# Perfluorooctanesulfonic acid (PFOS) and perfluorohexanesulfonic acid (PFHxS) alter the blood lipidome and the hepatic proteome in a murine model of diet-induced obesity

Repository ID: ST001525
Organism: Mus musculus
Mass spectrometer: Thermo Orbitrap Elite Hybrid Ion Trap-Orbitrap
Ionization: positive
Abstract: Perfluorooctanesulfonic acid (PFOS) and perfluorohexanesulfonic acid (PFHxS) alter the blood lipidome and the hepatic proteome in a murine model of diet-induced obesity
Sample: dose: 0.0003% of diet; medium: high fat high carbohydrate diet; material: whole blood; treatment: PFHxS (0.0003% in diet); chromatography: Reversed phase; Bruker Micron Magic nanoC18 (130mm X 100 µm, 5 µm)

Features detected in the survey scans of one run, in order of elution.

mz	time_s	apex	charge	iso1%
427.230	1986	9.5e2	-	-
551.320	1986	8.6e2	-	-
383.168	1986	8.3e2	-	-
491.086	1986	8.3e2	-	-
475.266	1987	4.6e3	-	-
561.339	1987	1.8e3	-	-
451.267	1987	1.7e3	-	-
461.251	1987	1.7e3	-	-
603.350	1987	1.2e3	-	-
501.320	1987	8.2e2	-	-
388.065	1987	6.9e2	-	-
478.208	1989	6.6e3	-	-
431.091	1989	4.4e3	-	-
441.071	1989	2.4e3	-	-
575.318	1989	1.6e3	-	-
387.098	1989	1.3e3	-	-
459.024	1989	1.0e3	-	-
459.235	1989	1.0e3	-	-
541.121	1990	1.1e4	1	39
591.313	1990	1.5e3	-	-
557.308	1990	1.1e3	-	-
465.282	1990	8.4e2	-	-
504.301	1990	7.6e2	-	-
521.309	1990	7.5e2	-	-
399.199	1992	2.5e3	-	-
446.326	1992	2.4e3	-	-
519.292	1992	1.8e3	-	-
351.142	1992	1.5e3	-	-
426.219	1992	8.0e2	-	-
357.072	1996	1.1e4	-	-
369.125	1996	2.2e3	-	-
479.211	1996	1.9e3	-	-
760.219	1996	7.7e2	-	-
523.251	1996	7.4e2	-	-
441.297	1999	8.5e3	1	35
391.209	1999	5.0e3	1	24
402.182	1999	4.4e3	-	-
358.071	1999	3.4e3	-	-
479.298	1999	2.9e3	-	-
452.870	1999	2.6e3	-	-
